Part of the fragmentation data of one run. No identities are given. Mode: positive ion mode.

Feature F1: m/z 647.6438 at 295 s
[135.082, 74]
[184.969, 68]
[199.145, 61]
[203.093, 68]
[204.140, 73]
[226.956, 61]
[235.127, 63]
[277.214, 61]
[295.220, 63]
[303.150, 70]
[323.218, 68]
[328.226, 225]
[329.231, 95]
[336.078, 63]
[342.241, 1000]
[342.304, 79]
[343.244, 356]
[344.237, 68]
[347.209, 70]
[362.205, 83]
[373.074, 65]
[377.221, 78]
[411.308, 74]
[415.239, 70]
[416.237, 66]
[419.247, 91]
[447.088, 63]
[459.175, 83]
[462.131, 65]
[478.196, 76]
[482.859, 79]
[525.228, 65]
[567.264, 83]
[592.242, 105]
[606.999, 65]
[628.376, 65]

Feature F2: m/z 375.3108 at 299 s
[107.085, 315]
[121.066, 328]
[153.052, 315]
[163.005, 391]
[175.076, 336]
[179.072, 343]
[209.054, 308]
[210.119, 336]
[223.132, 308]
[230.232, 308]
[231.032, 322]
[235.128, 671]
[251.162, 328]
[253.178, 356]
[259.184, 322]
[261.144, 475]
[263.071, 356]
[289.176, 1000]
[290.185, 580]
[292.039, 412]
[293.950, 328]
[295.190, 308]
[296.226, 343]
[303.125, 343]
[305.107, 336]
[307.185, 371]
[319.227, 315]
[331.188, 350]
[333.201, 328]
[341.171, 336]
[342.222, 350]
[349.174, 363]
[358.214, 419]
[373.153, 356]
[373.201, 454]
[373.217, 398]

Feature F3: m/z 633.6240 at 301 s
[132.990, 103]
[174.033, 97]
[212.085, 81]
[247.170, 99]
[261.061, 83]
[261.110, 99]
[272.944, 85]
[279.129, 99]
[283.145, 103]
[291.200, 111]
[294.138, 79]
[295.063, 81]
[303.087, 89]
[310.216, 89]
[317.080, 93]
[320.266, 83]
[328.225, 1000]
[329.226, 202]
[331.186, 101]
[332.157, 85]
[333.211, 103]
[347.173, 91]
[347.212, 81]
[348.657, 81]
[352.173, 87]
[370.198, 101]
[395.128, 93]
[420.262, 81]
[452.168, 79]
[501.219, 81]
[568.246, 81]
[568.734, 101]
[585.333, 97]
[591.763, 83]
[599.376, 185]
[631.345, 232]

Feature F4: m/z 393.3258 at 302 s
[110.104, 95]
[112.012, 81]
[117.032, 95]
[119.087, 75]
[123.051, 97]
[144.079, 98]
[149.100, 94]
[163.041, 119]
[165.036, 92]
[167.041, 81]
[170.957, 75]
[175.003, 76]
[178.859, 87]
[182.031, 79]
[193.099, 78]
[219.135, 165]
[235.130, 1000]
[236.135, 84]
[261.118, 135]
[279.124, 167]
[289.180, 144]
[291.131, 154]
[297.137, 98]
[303.188, 98]
[309.137, 106]
[317.210, 84]
[318.098, 84]
[331.163, 170]
[349.165, 97]
[350.178, 133]
[355.184, 109]
[359.221, 156]
[367.180, 116]
[373.140, 76]
[391.196, 106]
[391.246, 284]

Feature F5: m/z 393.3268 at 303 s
[93.069, 108]
[107.087, 93]
[119.084, 102]
[137.972, 106]
[145.103, 116]
[147.117, 91]
[151.111, 129]
[160.873, 127]
[163.071, 112]
[177.128, 110]
[179.040, 95]
[197.095, 102]
[206.130, 91]
[209.126, 93]
[223.106, 95]
[223.133, 125]
[233.115, 99]
[235.011, 93]
[235.129, 1000]
[236.098, 95]
[236.133, 163]
[246.170, 97]
[261.116, 108]
[275.157, 95]
[280.125, 97]
[297.136, 334]
[309.141, 112]
[314.238, 95]
[315.203, 152]
[316.220, 95]
[317.207, 99]
[325.177, 99]
[332.163, 190]
[347.188, 102]
[391.217, 159]
[391.244, 192]

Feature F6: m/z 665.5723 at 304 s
[135.054, 89]
[146.040, 100]
[173.066, 78]
[221.791, 78]
[227.103, 108]
[247.164, 88]
[257.114, 88]
[261.119, 88]
[267.128, 193]
[268.140, 459]
[270.252, 81]
[275.220, 75]
[277.138, 78]
[285.140, 151]
[286.146, 78]
[299.090, 75]
[307.175, 89]
[311.114, 83]
[313.089, 75]
[328.229, 129]
[331.154, 124]
[332.162, 80]
[337.176, 215]
[342.083, 80]
[354.174, 89]
[355.185, 1000]
[356.193, 341]
[356.281, 75]
[356.672, 126]
[357.143, 94]
[357.194, 110]
[361.235, 115]
[364.124, 78]
[423.159, 83]
[451.191, 83]
[663.376, 123]

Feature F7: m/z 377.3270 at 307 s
[48.057, 148]
[141.063, 98]
[180.994, 103]
[193.121, 108]
[204.052, 105]
[205.074, 100]
[220.140, 103]
[221.118, 143]
[230.084, 141]
[234.156, 131]
[235.133, 105]
[235.234, 131]
[245.097, 100]
[245.194, 123]
[249.142, 110]
[251.105, 110]
[253.032, 128]
[254.195, 98]
[271.175, 105]
[274.128, 108]
[274.956, 113]
[275.127, 105]
[281.112, 136]
[290.193, 128]
[291.172, 113]
[299.217, 100]
[300.088, 100]
[319.124, 118]
[331.157, 110]
[345.192, 118]
[349.165, 211]
[350.163, 141]
[361.229, 121]
[367.187, 116]
[375.212, 1000]
[375.287, 151]

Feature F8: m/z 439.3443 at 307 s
[115.080, 895]
[116.985, 537]
[153.017, 582]
[156.968, 746]
[156.995, 821]
[194.093, 850]
[219.126, 627]
[223.192, 940]
[225.125, 582]
[229.065, 701]
[230.096, 642]
[233.115, 537]
[236.983, 746]
[248.113, 776]
[257.167, 656]
[265.111, 582]
[275.177, 582]
[276.138, 716]
[303.080, 522]
[309.075, 552]
[321.168, 552]
[323.146, 612]
[328.216, 508]
[337.407, 567]
[342.237, 582]
[349.170, 1000]
[367.172, 627]
[379.202, 612]
[379.256, 656]
[387.222, 582]
[415.227, 567]
[435.685, 567]
[437.178, 358]
[437.243, 567]

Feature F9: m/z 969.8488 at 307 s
[181.050, 84]
[195.067, 100]
[223.062, 177]
[225.079, 100]
[229.075, 224]
[230.076, 83]
[251.096, 89]
[268.142, 122]
[269.105, 255]
[287.117, 124]
[291.127, 283]
[297.135, 163]
[309.137, 211]
[310.136, 135]
[313.136, 101]
[329.154, 83]
[331.158, 1000]
[332.160, 258]
[333.167, 87]
[335.159, 92]
[337.173, 139]
[349.170, 849]
[350.172, 142]
[355.184, 233]
[365.159, 122]
[367.179, 456]
[503.272, 103]
[513.283, 105]
[515.275, 83]
[553.322, 83]
[583.339, 106]
[624.374, 128]
[641.373, 151]
[642.376, 86]
[659.378, 249]
[663.376, 82]

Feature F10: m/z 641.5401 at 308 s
[206.126, 45]
[207.099, 153]
[247.129, 34]
[287.161, 137]
[315.193, 159]
[316.196, 36]
[328.223, 80]
[333.204, 1000]
[334.206, 285]
[335.184, 50]

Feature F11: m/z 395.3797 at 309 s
[130.072, 118]
[151.033, 116]
[165.090, 107]
[169.056, 137]
[205.082, 173]
[208.246, 104]
[211.062, 189]
[218.170, 111]
[229.077, 116]
[235.131, 1000]
[241.074, 111]
[245.151, 107]
[247.082, 107]
[251.209, 109]
[253.200, 161]
[259.200, 121]
[269.105, 116]
[273.079, 118]
[274.191, 104]
[275.198, 107]
[289.173, 455]
[305.152, 130]
[315.191, 424]
[316.198, 133]
[317.208, 152]
[329.176, 149]
[332.149, 109]
[347.182, 495]
[348.174, 111]
[356.165, 109]
[358.218, 116]
[367.177, 154]
[391.218, 111]
[392.238, 116]
[393.218, 377]
[393.258, 995]

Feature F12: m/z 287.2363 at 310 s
[117.071, 443]
[118.070, 568]
[119.084, 512]
[121.066, 591]
[128.103, 523]
[131.045, 443]
[131.086, 705]
[132.090, 489]
[133.098, 580]
[141.126, 489]
[146.016, 443]
[147.032, 580]
[155.109, 500]
[171.030, 603]
[173.138, 1000]
[175.146, 875]
[181.061, 477]
[185.188, 568]
[191.102, 466]
[194.112, 466]
[198.077, 534]
[203.848, 830]
[205.054, 466]
[209.132, 545]
[211.064, 920]
[227.178, 466]
[229.071, 443]
[244.236, 591]
[246.123, 443]
[247.080, 875]
[251.202, 955]
[253.127, 944]
[260.117, 477]
[270.131, 500]
[285.137, 568]
[285.180, 580]

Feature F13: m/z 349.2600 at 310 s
[98.107, 85]
[133.101, 73]
[141.846, 69]
[147.053, 66]
[159.097, 67]
[160.160, 73]
[163.130, 85]
[166.982, 75]
[167.041, 67]
[167.973, 73]
[171.033, 76]
[188.032, 72]
[188.974, 72]
[193.058, 72]
[209.025, 87]
[211.063, 135]
[212.071, 76]
[213.077, 127]
[215.145, 66]
[219.106, 69]
[224.078, 69]
[229.073, 241]
[231.798, 76]
[235.098, 127]
[253.118, 69]
[254.967, 79]
[265.141, 70]
[270.245, 70]
[273.151, 114]
[281.140, 67]
[283.125, 76]
[309.152, 79]
[319.697, 81]
[325.160, 109]
[331.157, 254]
[347.218, 1000]

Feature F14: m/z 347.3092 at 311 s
[91.054, 454]
[108.084, 600]
[109.095, 482]
[119.086, 427]
[127.114, 364]
[135.128, 609]
[152.014, 454]
[155.106, 373]
[159.054, 454]
[181.058, 391]
[190.042, 573]
[207.172, 409]
[211.061, 445]
[215.056, 382]
[218.023, 373]
[219.132, 427]
[229.074, 627]
[235.134, 464]
[247.081, 382]
[251.058, 400]
[253.049, 445]
[263.019, 500]
[276.122, 382]
[279.125, 427]
[280.157, 482]
[281.207, 382]
[293.176, 500]
[301.119, 518]
[303.129, 391]
[303.205, 382]
[309.137, 373]
[331.157, 1000]
[332.159, 582]
[343.169, 427]
[345.207, 809]
[345.280, 500]

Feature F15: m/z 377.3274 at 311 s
[146.104, 88]
[161.058, 82]
[164.132, 90]
[166.045, 103]
[169.102, 109]
[195.097, 131]
[196.077, 95]
[200.070, 90]
[207.102, 92]
[207.136, 90]
[208.100, 86]
[211.066, 92]
[234.161, 82]
[245.166, 86]
[249.098, 84]
[259.088, 90]
[263.199, 86]
[265.173, 94]
[266.188, 115]
[267.172, 90]
[275.206, 90]
[275.230, 86]
[277.068, 99]
[279.122, 97]
[311.177, 101]
[313.184, 99]
[315.152, 86]
[331.186, 84]
[334.236, 129]
[335.075, 84]
[349.172, 94]
[357.152, 88]
[357.279, 94]
[358.291, 95]
[375.213, 1000]
[375.260, 177]

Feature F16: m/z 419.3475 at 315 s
[93.072, 326]
[94.905, 331]
[119.085, 309]
[131.020, 343]
[148.124, 260]
[150.027, 287]
[159.112, 326]
[160.077, 282]
[194.098, 265]
[205.089, 480]
[210.033, 265]
[211.205, 260]
[213.028, 514]
[225.038, 304]
[239.778, 265]
[247.129, 364]
[250.082, 282]
[287.167, 282]
[291.086, 293]
[313.145, 480]
[327.185, 287]
[331.161, 707]
[332.158, 536]
[333.195, 260]
[337.169, 260]
[341.145, 293]
[349.171, 1000]
[350.172, 298]
[351.688, 392]
[367.180, 265]
[373.174, 293]
[373.259, 293]
[379.198, 276]
[395.168, 442]
[395.266, 370]
[417.259, 298]

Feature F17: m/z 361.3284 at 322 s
[109.062, 34]
[110.894, 34]
[189.127, 42]
[203.136, 31]
[247.205, 32]
[269.103, 36]
[299.179, 32]
[300.219, 31]
[323.207, 32]
[353.945, 39]
[359.219, 1000]

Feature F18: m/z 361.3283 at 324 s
[101.001, 45]
[122.066, 54]
[146.921, 49]
[165.054, 45]
[173.815, 52]
[193.127, 45]
[203.110, 56]
[207.085, 44]
[207.131, 48]
[232.132, 69]
[236.154, 56]
[245.194, 45]
[248.125, 62]
[250.104, 50]
[265.138, 63]
[267.066, 63]
[275.198, 44]
[286.689, 44]
[291.161, 62]
[293.215, 53]
[294.763, 66]
[299.138, 57]
[303.056, 51]
[304.235, 54]
[307.167, 48]
[308.225, 54]
[312.875, 45]
[315.057, 52]
[327.179, 46]
[333.155, 50]
[341.149, 82]
[343.228, 55]
[354.013, 57]
[355.174, 62]
[359.159, 84]
[359.220, 1000]

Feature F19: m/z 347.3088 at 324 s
[127.074, 259]
[131.987, 238]
[144.101, 374]
[147.003, 286]
[147.114, 272]
[175.045, 265]
[179.091, 327]
[179.178, 238]
[193.924, 252]
[205.086, 245]
[206.090, 286]
[209.189, 286]
[227.100, 333]
[248.878, 238]
[261.190, 252]
[265.141, 340]
[269.104, 313]
[280.740, 286]
[283.212, 245]
[295.187, 252]
[296.182, 408]
[297.138, 340]
[303.126, 245]
[307.119, 265]
[307.262, 272]
[307.716, 313]
[311.156, 360]
[317.343, 252]
[327.194, 245]
[327.238, 177]
[331.222, 265]
[332.150, 259]
[332.331, 299]
[345.163, 238]
[345.209, 1000]
[345.244, 224]

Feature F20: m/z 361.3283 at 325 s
[105.068, 109]
[121.064, 82]
[131.086, 82]
[143.002, 91]
[160.052, 87]
[160.120, 87]
[167.064, 94]
[190.031, 91]
[192.111, 82]
[193.154, 96]
[219.754, 80]
[237.167, 80]
[239.097, 96]
[247.083, 84]
[249.104, 80]
[257.017, 80]
[261.177, 89]
[275.002, 101]
[277.217, 80]
[277.963, 82]
[279.232, 141]
[283.108, 87]
[283.166, 93]
[285.172, 82]
[290.230, 96]
[294.159, 94]
[307.174, 93]
[308.222, 103]
[316.231, 110]
[317.194, 85]
[320.235, 103]
[321.118, 98]
[325.063, 84]
[342.285, 93]
[349.176, 109]
[359.216, 1000]

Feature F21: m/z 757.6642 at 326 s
[111.119, 703]
[131.013, 735]
[135.082, 781]
[137.062, 844]
[191.034, 703]
[233.082, 594]
[275.167, 672]
[285.171, 703]
[326.913, 641]
[351.009, 688]
[357.210, 578]
[361.241, 1000]
[362.240, 781]
[363.142, 656]
[363.263, 719]
[375.253, 969]
[385.107, 688]
[385.201, 922]
[386.232, 641]
[403.246, 797]
[407.275, 844]
[421.234, 610]
[430.212, 672]
[437.240, 672]
[440.871, 906]
[445.215, 594]
[448.186, 688]
[455.275, 594]
[458.085, 828]
[516.144, 688]
[533.203, 797]
[534.186, 594]
[538.255, 703]
[549.386, 672]
[693.332, 625]
[753.511, 766]

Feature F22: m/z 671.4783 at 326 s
[165.105, 93]
[235.091, 87]
[283.129, 91]
[289.103, 96]
[309.141, 89]
[318.228, 124]
[319.153, 89]
[324.945, 109]
[332.195, 85]
[337.173, 85]
[337.199, 87]
[347.219, 1000]
[348.223, 193]
[359.215, 111]
[361.230, 260]
[362.238, 158]
[363.211, 286]
[376.256, 130]
[385.205, 89]
[397.199, 95]
[474.168, 95]
[484.233, 106]
[534.140, 85]
[535.116, 93]
[548.808, 85]
[550.585, 102]
[575.349, 95]
[590.104, 98]
[593.270, 249]
[594.277, 113]
[598.082, 93]
[621.273, 132]
[653.297, 109]
[665.350, 119]
[669.256, 147]
[669.413, 152]

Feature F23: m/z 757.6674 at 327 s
[118.074, 421]
[138.993, 442]
[160.969, 410]
[176.961, 516]
[184.072, 442]
[184.113, 463]
[248.110, 452]
[262.159, 547]
[266.153, 505]
[279.132, 537]
[316.199, 389]
[321.189, 389]
[334.213, 379]
[338.098, 495]
[347.223, 421]
[353.164, 526]
[361.235, 1000]
[366.006, 526]
[377.229, 474]
[379.230, 495]
[417.184, 400]
[419.264, 905]
[434.282, 410]
[435.220, 474]
[443.237, 379]
[484.225, 421]
[565.115, 389]
[583.184, 389]
[628.063, 474]
[642.339, 495]
[678.030, 505]
[701.492, 389]
[745.327, 432]
[748.998, 442]
[755.000, 474]
[755.487, 400]

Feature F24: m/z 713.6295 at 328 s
[108.084, 526]
[158.996, 323]
[159.119, 451]
[165.085, 346]
[167.108, 346]
[179.067, 331]
[262.120, 383]
[265.147, 331]
[283.202, 361]
[305.921, 361]
[319.178, 361]
[323.705, 361]
[343.217, 331]
[347.216, 782]
[348.223, 406]
[349.219, 481]
[361.235, 752]
[362.240, 346]
[363.219, 759]
[375.249, 1000]
[377.221, 594]
[379.187, 346]
[379.237, 346]
[388.135, 376]
[393.211, 331]
[403.210, 331]
[407.262, 338]
[434.921, 383]
[466.272, 323]
[495.715, 383]
[501.322, 368]
[509.296, 353]
[567.336, 338]
[591.323, 346]
[601.752, 331]
[631.968, 481]

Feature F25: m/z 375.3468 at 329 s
[135.117, 419]
[159.073, 402]
[163.115, 308]
[179.099, 496]
[180.112, 376]
[187.078, 453]
[194.126, 308]
[195.137, 367]
[200.084, 496]
[236.144, 385]
[247.136, 402]
[255.208, 444]
[258.189, 607]
[259.139, 325]
[264.170, 308]
[273.184, 342]
[288.173, 367]
[291.163, 308]
[291.197, 342]
[307.133, 367]
[308.128, 308]
[317.084, 453]
[319.228, 359]
[321.239, 351]
[327.230, 410]
[329.172, 1000]
[332.197, 316]
[344.309, 367]
[350.175, 444]
[352.017, 308]
[353.250, 308]
[358.199, 419]
[367.184, 316]
[373.196, 752]
[373.262, 376]
[373.317, 393]

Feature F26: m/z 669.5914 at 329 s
[162.016, 210]
[263.126, 159]
[266.120, 198]
[281.154, 159]
[294.223, 234]
[296.090, 182]
[315.193, 317]
[319.235, 190]
[341.160, 222]
[347.220, 841]
[349.170, 198]
[375.245, 171]
[409.166, 262]
[415.824, 163]
[462.208, 202]
[515.706, 190]
[519.260, 163]
[524.306, 182]
[535.116, 190]
[537.258, 218]
[561.234, 163]
[565.243, 167]
[570.682, 175]
[593.273, 1000]
[594.279, 432]
[595.302, 182]
[604.708, 175]
[611.228, 179]
[621.258, 171]
[622.287, 167]
[629.190, 182]
[636.242, 175]
[636.312, 206]
[653.291, 262]
[654.297, 206]
[667.353, 262]

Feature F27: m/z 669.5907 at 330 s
[150.134, 320]
[210.111, 307]
[246.121, 313]
[304.166, 320]
[307.077, 340]
[339.164, 300]
[347.218, 840]
[348.219, 300]
[355.182, 300]
[357.204, 527]
[359.215, 373]
[361.237, 640]
[363.214, 653]
[371.160, 440]
[375.243, 360]
[376.225, 320]
[436.171, 380]
[443.281, 360]
[467.743, 340]
[482.370, 313]
[493.225, 353]
[546.759, 373]
[569.428, 300]
[574.131, 313]
[593.283, 1000]
[594.274, 780]
[617.398, 347]
[621.270, 353]
[626.179, 413]
[634.221, 300]
[650.788, 366]
[653.296, 786]
[653.377, 307]
[654.297, 433]
[665.756, 307]
[666.458, 327]

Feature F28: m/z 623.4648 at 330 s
[165.085, 646]
[167.108, 658]
[192.064, 476]
[198.108, 573]
[220.933, 598]
[229.077, 573]
[247.136, 561]
[255.180, 658]
[277.181, 610]
[277.232, 817]
[283.105, 524]
[291.129, 500]
[293.081, 585]
[300.095, 549]
[303.171, 488]
[309.204, 476]
[315.192, 829]
[319.210, 512]
[321.268, 536]
[325.174, 476]
[333.204, 854]
[347.217, 549]
[353.209, 585]
[385.177, 610]
[391.187, 476]
[407.195, 488]
[435.195, 500]
[445.155, 500]
[486.096, 622]
[498.124, 488]
[542.172, 598]
[554.317, 598]
[558.099, 500]
[567.355, 488]
[620.452, 1000]
[621.443, 512]

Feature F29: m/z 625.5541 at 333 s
[176.028, 655]
[191.111, 741]
[199.092, 759]
[206.113, 655]
[208.798, 724]
[213.049, 655]
[243.117, 724]
[259.121, 810]
[289.177, 741]
[291.156, 827]
[293.098, 810]
[301.220, 724]
[315.195, 983]
[317.229, 862]
[319.223, 1000]
[331.190, 948]
[333.200, 673]
[338.299, 776]
[354.282, 673]
[356.196, 845]
[369.169, 759]
[380.121, 741]
[382.203, 759]
[389.151, 776]
[424.199, 759]
[450.410, 776]
[457.136, 793]
[491.255, 897]
[529.291, 741]
[540.250, 673]
[550.188, 724]
[557.154, 673]
[557.206, 690]
[588.269, 810]
[620.541, 776]
[622.457, 810]

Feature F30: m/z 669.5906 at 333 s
[149.092, 317]
[199.092, 398]
[207.102, 431]
[235.085, 447]
[248.163, 325]
[251.128, 463]
[303.143, 366]
[315.184, 325]
[325.145, 317]
[333.199, 1000]
[334.140, 349]
[347.224, 764]
[351.252, 325]
[357.195, 398]
[357.240, 431]
[359.213, 333]
[363.214, 463]
[373.190, 341]
[377.217, 349]
[395.868, 333]
[396.288, 325]
[397.298, 325]
[412.217, 325]
[420.132, 333]
[463.055, 317]
[483.240, 374]
[503.654, 553]
[524.213, 317]
[528.229, 374]
[547.233, 390]
[587.357, 333]
[593.278, 593]
[598.296, 317]
[654.280, 358]
[655.329, 325]
[667.389, 447]

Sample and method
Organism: Cyanobacteria
Instrument: maXis
Preparation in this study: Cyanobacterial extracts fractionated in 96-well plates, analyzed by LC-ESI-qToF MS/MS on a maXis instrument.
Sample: method: LC-ESI-qToF MS/MS, maXis
Data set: Cyanobacteria
Repository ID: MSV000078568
